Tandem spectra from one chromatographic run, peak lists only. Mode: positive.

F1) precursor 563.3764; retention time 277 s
171.0222 15
230.9200 16
251.1239 17
277.8653 15
293.8480 19
323.2204 13
358.3564 18
383.9240 16
397.7026 14
416.7595 16
451.4875 22
481.3537 15
535.0194 14
563.3710 100

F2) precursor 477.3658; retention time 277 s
101.9477 11
160.9661 13
197.0397 10
202.1290 12
248.1522 10
250.1769 100
251.0735 12
251.1271 36
251.1781 43
318.0172 14
332.8668 10
355.0934 14
373.2089 11
475.3031 15

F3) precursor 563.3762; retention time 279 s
139.0557 5
250.1630 4
250.2039 5
280.6993 4
313.2015 4
329.1985 4
338.8891 4
381.9961 4
406.1139 4
457.2576 4
487.6757 4
504.9949 4
546.0047 4
563.3760 100

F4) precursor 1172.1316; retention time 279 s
191.1394 14
198.0861 14
233.9241 14
235.0823 15
250.1803 31
251.1260 100
253.1372 13
255.8360 13
568.0677 13
672.8494 18
688.1606 16
877.4539 13
943.9688 26
944.0077 34

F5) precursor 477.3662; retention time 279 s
70.9759 5
246.9592 7
247.1125 6
247.1344 5
250.1775 100
250.2133 7
251.1252 13
251.1790 15
254.7865 5
262.0106 7
266.1344 8
273.1874 6
332.9177 6
475.2984 5

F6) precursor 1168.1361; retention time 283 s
153.0510 21
209.0465 22
247.1312 100
248.1316 20
250.1819 20
396.6596 22
446.7805 22
525.9295 20
581.0922 22
713.7164 19
834.8568 19
943.9916 57
945.0244 18
991.5748 20

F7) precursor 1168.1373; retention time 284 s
123.9479 20
175.0331 21
236.1576 17
241.0582 15
247.1291 100
248.1277 19
249.1451 27
251.1228 26
265.1440 16
338.2884 29
583.3491 20
675.8263 15
755.7440 17
943.9785 39

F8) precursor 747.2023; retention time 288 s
140.9939 7
149.1365 7
276.0764 9
298.0576 67
299.0634 33
300.0583 32
384.0950 100
385.0977 29
386.0892 29
387.0946 10
402.0890 8
474.1046 9
490.1044 7
564.5527 7

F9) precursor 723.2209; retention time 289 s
121.0653 28
122.0684 15
138.9941 59
140.9918 34
161.0982 16
207.1016 18
276.0771 62
278.0759 34
316.1080 100
317.1119 21
318.1032 21
326.0927 13
362.1120 26
364.1020 17

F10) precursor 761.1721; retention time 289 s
307.2591 9
314.0244 21
332.0263 20
335.0561 9
350.0419 17
382.0541 9
400.0605 100
401.0589 19
402.0582 18
418.0719 24
420.0663 23
420.3383 9
421.0672 9
482.9398 11

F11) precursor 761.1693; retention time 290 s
124.9936 18
314.0227 19
324.0293 13
332.0422 15
350.0431 15
366.0392 14
400.0624 100
401.0628 47
402.0558 28
406.0741 17
409.0796 13
418.0691 46
419.0616 17
420.0705 49

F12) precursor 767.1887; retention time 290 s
131.0057 25
320.0459 79
321.0399 25
334.0331 23
357.0461 21
367.0400 21
400.0634 29
402.0585 32
403.0691 27
406.0782 100
407.0761 46
408.0764 43
420.0689 28
422.0621 33

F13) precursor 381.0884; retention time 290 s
74.9262 16
121.0631 91
124.9861 58
138.9406 17
138.9913 100
149.0247 18
161.0892 18
181.1256 17
202.1034 20
298.0600 35
315.0295 18
316.0218 18
330.0242 17
332.0332 38

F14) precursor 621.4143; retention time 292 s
161.0772 8
176.0694 8
195.0500 8
202.8938 8
226.9959 8
242.9128 10
267.1775 9
269.1755 8
325.9096 8
334.0188 8
392.8631 12
479.4560 12
610.3141 8
621.4141 100

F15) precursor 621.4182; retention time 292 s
119.0817 4
124.0830 4
159.0451 4
177.0241 4
256.8907 4
310.1689 5
365.9657 5
435.0616 4
436.9401 6
489.3206 5
496.5234 4
585.6249 4
615.6853 5
621.4191 100

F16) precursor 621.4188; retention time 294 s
123.9279 3
231.8707 2
241.1139 2
328.8555 2
329.2490 2
360.8474 2
416.7839 2
427.1891 2
431.8710 2
441.0394 2
445.1914 3
456.5215 3
470.8831 2
621.4165 100

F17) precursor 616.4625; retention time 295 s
94.9945 67
134.9394 60
138.9994 62
144.0688 100
176.1302 79
250.8780 60
254.8945 78
318.8590 78
383.2496 60
407.1292 67
428.9475 66
435.4396 59
454.9748 69
491.7938 72

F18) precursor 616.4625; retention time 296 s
240.9439 78
260.1549 100
267.0832 81
280.9327 91
307.2419 74
330.8255 74
374.7100 80
376.8242 70
398.2863 78
406.8532 94
444.0205 72
546.9397 74
582.3111 67
591.0271 59

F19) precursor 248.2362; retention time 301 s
49.0335 27
106.0642 100
107.0687 24
120.0797 24
121.0844 34
125.9971 24
163.1344 30
177.1478 26
191.1724 34
204.1709 30
219.0601 30
223.1144 24
232.1770 27
248.2376 59

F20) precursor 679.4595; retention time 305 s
224.1920 10
225.0361 9
342.8247 10
368.3343 10
373.8862 8
378.9602 8
401.0161 11
405.4124 8
437.1776 8
462.9529 11
464.2685 9
465.9597 7
668.7103 8
679.4565 100

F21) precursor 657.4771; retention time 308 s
117.0891 100
175.1320 43
192.9377 42
194.9750 53
313.8605 45
351.8829 46
390.8264 74
415.8338 44
435.8718 68
438.2519 56
445.7839 51
449.0846 53
474.7914 54
579.7590 45

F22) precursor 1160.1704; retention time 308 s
212.1254 11
237.1175 13
239.0939 25
239.1599 100
239.2047 12
240.1650 41
477.2840 13
696.8972 16
741.7043 16
814.6626 13
836.6749 12
943.9789 30
944.9610 11
1036.5085 12

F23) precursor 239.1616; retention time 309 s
75.9011 21
77.8855 23
97.9917 28
98.0390 21
111.0783 22
140.8948 23
156.0809 43
164.1355 26
171.1039 100
176.9500 19
183.0919 19
194.0617 26
203.0214 21
225.1436 26

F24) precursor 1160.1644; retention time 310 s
237.1070 43
239.1627 100
242.1411 75
274.1422 48
389.8197 42
497.7884 41
537.3746 38
739.0018 37
790.3451 47
807.2488 51
820.3817 41
837.2736 37
900.3171 41
936.5181 41

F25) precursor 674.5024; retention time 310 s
288.8981 100
303.1079 73
327.8673 60
378.1469 71
405.0116 77
425.8492 77
436.9777 65
437.1400 60
437.2017 76
502.3014 94
562.8379 53
583.7915 74
617.3857 87
657.6492 63

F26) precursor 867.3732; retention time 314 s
277.1920 4
336.0259 4
370.9818 4
389.6542 5
393.4508 5
396.0766 4
437.1803 5
444.7879 4
451.7282 5
453.1665 100
453.7483 4
454.1684 33
455.1707 20
456.1768 6

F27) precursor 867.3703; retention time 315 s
272.8847 3
288.8203 4
374.9566 5
417.7352 4
437.1830 9
440.9057 4
450.7605 5
453.1662 100
454.1035 4
454.1683 20
455.1654 23
456.1582 5
549.1996 3
761.8022 4

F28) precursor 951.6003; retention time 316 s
183.0973 9
284.1512 9
303.1128 10
314.3402 9
329.2130 10
356.3511 9
404.7994 8
437.1952 100
437.2542 10
438.1988 43
439.1816 9
531.0128 10
537.3973 18
680.3511 9

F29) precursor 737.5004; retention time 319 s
285.2022 14
323.2097 14
369.0717 16
390.4132 15
409.0389 15
437.2023 15
438.1975 14
447.5294 16
462.9697 14
514.2189 19
531.2186 18
535.0056 15
612.9722 15
737.4988 100

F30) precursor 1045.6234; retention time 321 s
211.0484 3
279.1376 3
366.2347 3
394.1070 3
443.1482 3
465.0965 3
531.2164 12
532.2239 5
533.2194 9
534.2251 4
537.3934 100
538.3975 38
539.3890 11
541.3593 3

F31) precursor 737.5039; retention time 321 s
112.9933 7
209.0926 7
211.1670 7
228.0828 6
293.0299 7
295.1837 8
301.9068 7
304.9438 7
378.0115 7
444.1675 7
531.2232 16
533.2166 8
606.5244 9
737.5035 100

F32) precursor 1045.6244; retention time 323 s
281.1315 3
289.3074 3
394.3714 3
413.2157 3
431.0977 3
444.1623 3
531.2136 7
532.2189 13
533.2244 10
534.2217 8
537.3923 100
538.3951 37
539.3938 15
540.3946 7

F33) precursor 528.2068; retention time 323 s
131.0945 11
199.0760 11
257.9444 13
279.1382 11
287.1045 11
335.0052 15
335.0927 12
416.9341 11
423.1538 53
424.1535 26
443.1633 100
444.1653 19
461.1796 12
511.2057 12

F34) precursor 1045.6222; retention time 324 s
107.9664 3
283.0818 3
322.1405 3
358.9217 4
441.8505 3
532.1642 3
532.2058 7
536.2906 4
537.3933 100
538.3970 36
539.3957 10
586.7380 3
735.7640 4
758.6793 3

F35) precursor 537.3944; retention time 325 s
194.9332 15
195.0917 15
207.8539 15
222.9657 17
255.8677 15
266.8913 13
290.9178 13
298.8710 17
307.1547 16
360.8398 21
372.0831 20
400.2230 17
404.8512 16
537.3914 100

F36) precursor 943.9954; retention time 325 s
266.2771 14
302.0830 9
303.1133 9
310.7545 9
349.8955 9
383.8810 10
398.9857 11
437.1936 100
438.2016 25
446.8643 11
490.8232 10
531.2161 14
730.8595 10
748.2119 9

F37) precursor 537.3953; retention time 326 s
56.9476 23
140.9821 22
173.0060 26
214.9172 23
234.8746 25
273.1017 23
324.2265 25
359.9178 25
365.9199 21
413.9645 22
441.0643 24
471.2026 22
535.2080 23
537.3918 100

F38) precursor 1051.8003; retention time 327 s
129.0583 31
389.8587 23
402.7913 33
406.8559 30
438.3515 27
440.7216 24
504.1183 31
537.3943 100
538.3575 27
538.4001 28
539.3970 47
656.0929 26
781.7845 30
843.6490 29

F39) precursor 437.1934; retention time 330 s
107.0870 47
119.0883 40
128.9589 43
133.0634 41
141.0720 56
157.1001 67
171.8040 51
206.8823 39
207.0970 62
258.1779 50
259.0646 55
275.1086 49
360.1937 49
397.2287 100

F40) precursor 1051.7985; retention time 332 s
129.0516 7
164.9142 10
466.8580 7
475.1080 7
536.3187 7
537.3921 100
538.4019 29
539.3942 21
542.0726 8
667.2338 7
673.0198 7
714.9717 9
783.8010 8
829.8724 8

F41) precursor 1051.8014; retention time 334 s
107.9644 15
417.0400 13
432.4090 11
486.8146 10
521.4976 13
537.3913 100
538.3937 40
539.3830 28
539.3945 17
539.4075 36
761.9672 12
767.6263 10
772.3034 13
943.9883 11

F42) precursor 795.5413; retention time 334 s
236.0507 14
285.1586 17
330.9994 12
341.9113 12
380.0768 13
486.1824 14
494.1494 12
501.7752 18
511.2266 13
537.3917 19
556.1772 17
586.4781 13
708.7852 14
795.5475 100

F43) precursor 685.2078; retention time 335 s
177.9947 30
235.2135 36
259.1703 31
300.0334 27
311.8819 31
329.8452 33
337.1106 31
341.0726 26
354.0931 100
356.0958 73
357.0980 28
367.1623 30
586.3815 38
658.9410 29

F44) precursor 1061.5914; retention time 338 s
107.9644 3
249.2007 3
269.9077 4
306.2661 3
447.6729 4
536.8152 3
537.1581 3
537.3918 100
538.3976 37
539.3951 17
540.3907 5
542.4761 3
547.1758 5
771.9000 3

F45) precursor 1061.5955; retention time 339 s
140.0692 23
204.9688 20
279.7299 17
390.9641 17
394.1465 17
537.3936 100
537.4717 21
538.3954 63
539.4034 53
539.9987 21
540.3826 24
740.6424 16
772.5801 17
943.9763 16

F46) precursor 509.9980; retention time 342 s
95.0878 22
111.0469 20
143.0149 24
152.8271 26
158.0754 24
177.0402 23
224.9198 21
233.1061 23
243.1341 65
263.8051 21
289.1516 100
312.2935 45
320.2825 21
394.1546 22

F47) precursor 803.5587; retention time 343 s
242.9254 8
405.8213 11
441.5206 11
492.2534 10
512.2173 9
514.1020 8
536.9137 9
537.3104 9
537.3932 100
537.4664 11
538.3994 53
539.4052 18
541.4355 8
612.1452 8

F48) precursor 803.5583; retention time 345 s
86.8695 26
229.1180 22
330.2429 24
351.8903 27
362.2628 23
421.2002 23
451.8302 20
537.3905 100
538.2818 24
538.3986 71
540.3917 20
561.8136 20
576.9301 21
679.6398 20

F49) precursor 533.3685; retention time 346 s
95.0140 84
143.0196 90
147.1357 73
153.0018 73
153.9980 73
206.9052 68
226.9180 100
289.1553 83
290.1986 75
330.7460 81
350.8867 79
385.1574 67
414.2281 75
451.4962 92

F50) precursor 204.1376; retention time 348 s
109.9902 34
118.9211 43
132.0900 46
134.0323 12
155.0594 44
172.1251 39
175.0963 25
188.1052 100
189.1140 36
190.0101 12

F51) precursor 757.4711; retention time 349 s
133.9863 26
287.1991 28
288.9219 24
307.0922 23
320.3287 32
332.1847 24
382.0585 32
387.2071 30
527.4370 30
537.3984 46
538.3896 39
707.5936 29
741.4553 28
757.4744 100

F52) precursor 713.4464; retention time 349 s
122.8756 13
135.0852 17
137.0470 14
155.0669 14
262.1106 16
287.1553 19
411.8659 18
489.2419 14
504.8698 19
538.3997 17
540.4105 14
638.5778 22
710.6200 15
713.4417 100

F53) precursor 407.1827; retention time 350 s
109.0987 25
134.0647 21
228.1311 20
231.8831 26
233.2095 18
234.9818 17
246.1125 19
247.1064 17
273.1120 18
295.1942 19
307.8601 20
319.1331 17
337.1366 20
407.1806 100

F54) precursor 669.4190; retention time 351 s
104.0181 10
156.0724 11
174.1312 11
183.9252 9
199.1100 11
268.1678 9
272.8850 10
321.7375 13
350.1827 10
407.1782 15
529.0016 10
537.3988 12
612.1404 11
669.4146 100

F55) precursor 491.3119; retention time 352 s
95.9729 21
191.1450 24
200.9679 21
229.0730 21
231.7497 22
240.7619 24
257.1510 100
258.1510 53
272.1490 21
275.1557 45
281.1491 25
321.0309 26
355.1838 27
396.2357 23

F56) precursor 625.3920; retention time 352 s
102.0925 12
146.8655 13
169.0887 25
199.0924 13
201.0074 13
274.2413 15
362.0851 13
367.1436 13
369.1485 12
369.3971 14
386.1661 14
416.1872 12
568.1630 14
625.3930 100

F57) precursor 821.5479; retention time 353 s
155.9853 2
367.6776 2
512.4785 2
533.6027 2
536.7337 2
537.3933 100
538.3929 67
539.3909 10
540.4008 7
541.3871 2
563.5797 2
768.9828 2

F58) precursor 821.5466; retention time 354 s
325.8309 4
353.1237 3
357.7315 4
360.3451 3
363.3891 4
423.2208 4
432.9640 4
498.7439 4
521.6706 4
536.0286 3
537.3947 100
538.3967 29
539.3846 12
766.1213 3

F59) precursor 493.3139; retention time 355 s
127.0292 13
133.0618 14
155.0595 11
171.0655 12
174.0655 16
200.0998 14
263.1169 13
266.1410 12
307.3748 12
323.0883 11
335.1514 14
392.1497 12
450.8031 11
493.3135 100

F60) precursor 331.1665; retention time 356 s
57.9736 38
92.0593 41
102.9288 38
106.0271 38
109.0675 42
119.0862 44
121.0610 49
135.0551 56
149.0978 39
176.9051 38
182.9762 44
187.0206 88
219.0408 100
240.2712 77

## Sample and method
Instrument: maXis
Run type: standard
Extract: methanol
Dose: 10 µM
Project: NIH Pharmacologically Active Library
